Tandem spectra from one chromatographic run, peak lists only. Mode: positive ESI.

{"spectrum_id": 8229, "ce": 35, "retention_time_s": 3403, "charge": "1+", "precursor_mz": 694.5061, "peaks": [[664.297,100],[663.297,38],[608.335,4]]}

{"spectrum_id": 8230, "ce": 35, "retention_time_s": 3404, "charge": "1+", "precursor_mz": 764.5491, "peaks": [[663.314,100],[746.136,40],[664.442,39],[705.093,35],[651.271,24],[573.802,20],[607.883,18],[746.933,18],[727.494,17],[733.791,17]]}

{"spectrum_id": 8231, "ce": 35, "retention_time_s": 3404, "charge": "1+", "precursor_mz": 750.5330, "peaks": [[663.385,100],[607.379,20],[731.605,19],[587.425,19],[547.212,14],[521.504,8],[659.686,7],[576.463,7],[437.432,6],[699.841,6]]}

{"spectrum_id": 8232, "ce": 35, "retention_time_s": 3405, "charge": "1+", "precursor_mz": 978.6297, "peaks": [[637.667,100],[735.703,87],[667.481,75],[943.737,63],[813.474,58],[649.889,56],[849.493,39],[960.187,38],[880.783,31],[525.452,31]]}

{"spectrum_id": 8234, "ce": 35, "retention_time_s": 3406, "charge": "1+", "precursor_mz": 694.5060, "peaks": [[663.303,100],[664.350,25],[607.246,4]]}

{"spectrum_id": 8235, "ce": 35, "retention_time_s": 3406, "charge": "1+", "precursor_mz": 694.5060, "peaks": [[664.304,100],[663.306,38],[608.336,4]]}

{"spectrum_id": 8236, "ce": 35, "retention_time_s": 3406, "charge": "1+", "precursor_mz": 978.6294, "peaks": [[673.409,100],[891.755,94],[658.810,76],[890.723,75],[683.584,56],[681.847,54],[758.991,50],[670.700,50],[697.483,47],[602.516,46]]}

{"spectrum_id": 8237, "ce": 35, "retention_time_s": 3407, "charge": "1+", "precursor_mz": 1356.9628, "peaks": [[985.583,100],[591.168,89]]}

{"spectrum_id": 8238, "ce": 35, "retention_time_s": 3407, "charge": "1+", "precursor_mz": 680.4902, "peaks": [[663.456,100],[662.234,58],[636.408,27],[552.291,17],[631.872,14],[623.505,13],[327.276,13],[568.451,12],[368.174,11],[649.557,10]]}

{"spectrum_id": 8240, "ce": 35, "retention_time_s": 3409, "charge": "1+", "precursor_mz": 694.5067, "peaks": [[663.289,100],[664.306,14],[607.304,4]]}

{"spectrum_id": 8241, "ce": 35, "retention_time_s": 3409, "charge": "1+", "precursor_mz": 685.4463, "peaks": [[667.433,100],[661.920,57],[638.616,51],[639.472,49],[666.550,46],[373.208,35],[668.419,25],[617.529,24],[661.249,21],[652.779,20]]}

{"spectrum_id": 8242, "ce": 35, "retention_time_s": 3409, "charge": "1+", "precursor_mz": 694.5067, "peaks": [[663.299,100],[664.306,35]]}

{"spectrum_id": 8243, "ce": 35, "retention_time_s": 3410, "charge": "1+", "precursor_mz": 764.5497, "peaks": [[740.829,100],[717.941,35],[748.578,27],[663.266,24],[745.273,21],[719.659,17],[720.580,15],[513.265,12],[401.127,11],[718.945,11]]}

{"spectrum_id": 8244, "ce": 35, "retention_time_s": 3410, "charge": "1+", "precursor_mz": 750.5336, "peaks": [[727.116,100],[726.378,65],[703.793,30],[604.705,27],[734.201,22],[470.184,19],[469.244,18],[717.898,16],[662.917,13],[515.371,12]]}

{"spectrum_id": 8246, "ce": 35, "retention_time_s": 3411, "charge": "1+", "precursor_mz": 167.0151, "peaks": [[125.987,100],[146.309,7]]}

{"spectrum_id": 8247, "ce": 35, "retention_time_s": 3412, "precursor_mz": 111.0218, "peaks": [[90.613,100],[99.446,23]]}

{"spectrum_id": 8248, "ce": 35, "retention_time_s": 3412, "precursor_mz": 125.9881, "peaks": [[85.065,100]]}

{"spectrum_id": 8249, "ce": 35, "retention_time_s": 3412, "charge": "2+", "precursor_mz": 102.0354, "peaks": [[81.687,100],[90.363,16]]}

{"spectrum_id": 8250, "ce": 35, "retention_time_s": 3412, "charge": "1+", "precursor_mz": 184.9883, "peaks": [[176.170,100],[144.017,96],[141.023,86]]}

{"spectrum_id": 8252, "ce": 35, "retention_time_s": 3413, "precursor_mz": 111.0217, "peaks": [[111.019,100],[108.015,13],[68.031,5],[102.135,4],[84.872,2],[66.021,2]]}

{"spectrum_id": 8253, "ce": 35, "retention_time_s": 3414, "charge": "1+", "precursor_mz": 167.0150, "peaks": [[125.959,100]]}

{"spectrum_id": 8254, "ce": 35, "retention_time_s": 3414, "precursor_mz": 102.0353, "peaks": [[81.742,100],[90.377,15]]}

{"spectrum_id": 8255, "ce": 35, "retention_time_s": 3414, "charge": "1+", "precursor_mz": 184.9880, "peaks": [[143.963,100],[140.993,86]]}

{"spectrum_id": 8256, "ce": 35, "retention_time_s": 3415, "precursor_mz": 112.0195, "peaks": [[99.107,100],[71.065,52],[103.029,13],[82.949,8],[95.990,4]]}

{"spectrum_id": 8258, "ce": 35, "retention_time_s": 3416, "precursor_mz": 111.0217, "peaks": [[101.865,100],[85.094,60],[84.027,23]]}

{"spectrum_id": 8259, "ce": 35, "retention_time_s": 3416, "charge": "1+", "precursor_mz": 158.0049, "peaks": [[117.033,100],[107.034,20]]}

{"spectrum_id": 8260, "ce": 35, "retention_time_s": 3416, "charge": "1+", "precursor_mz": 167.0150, "peaks": [[126.055,100]]}

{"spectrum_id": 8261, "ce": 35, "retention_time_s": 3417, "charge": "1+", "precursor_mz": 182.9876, "peaks": [[141.943,100],[139.008,19]]}

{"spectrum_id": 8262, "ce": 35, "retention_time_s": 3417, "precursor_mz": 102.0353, "peaks": [[99.039,100],[83.998,32],[97.097,14],[87.971,8]]}

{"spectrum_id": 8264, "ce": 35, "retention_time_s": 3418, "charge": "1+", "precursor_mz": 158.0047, "peaks": [[117.033,100],[107.031,20],[97.036,18],[118.007,4],[115.031,4]]}

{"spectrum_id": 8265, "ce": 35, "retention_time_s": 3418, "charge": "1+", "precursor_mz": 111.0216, "peaks": [[89.966,100],[98.856,30],[87.993,4]]}

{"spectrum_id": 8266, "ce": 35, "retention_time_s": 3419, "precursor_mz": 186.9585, "peaks": [[145.951,100],[143.025,28],[115.005,24],[124.970,20],[97.049,14],[129.090,7],[163.898,6]]}

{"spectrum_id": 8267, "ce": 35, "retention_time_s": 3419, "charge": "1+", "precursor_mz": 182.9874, "peaks": [[142.007,100],[139.034,18]]}

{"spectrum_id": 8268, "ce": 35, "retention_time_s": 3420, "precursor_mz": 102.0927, "peaks": [[74.099,100],[99.053,62],[85.006,15],[90.920,5]]}

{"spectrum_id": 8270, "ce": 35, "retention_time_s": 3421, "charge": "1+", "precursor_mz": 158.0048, "peaks": [[117.037,100],[107.029,22],[97.014,20],[116.145,5],[118.069,4]]}

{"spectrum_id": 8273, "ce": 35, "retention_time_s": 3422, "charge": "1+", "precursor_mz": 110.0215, "peaks": [[90.619,100],[89.979,70],[98.962,25],[99.617,24]]}

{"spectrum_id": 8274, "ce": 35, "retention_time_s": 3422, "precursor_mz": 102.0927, "peaks": [[99.021,100],[85.115,72],[56.044,12]]}

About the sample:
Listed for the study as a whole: Physcomitrium patens, blank sample
Mass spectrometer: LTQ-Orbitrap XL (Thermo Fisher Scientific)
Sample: treatment: control; strain: Gransden; organism: Physcomitrium patens
Dataset: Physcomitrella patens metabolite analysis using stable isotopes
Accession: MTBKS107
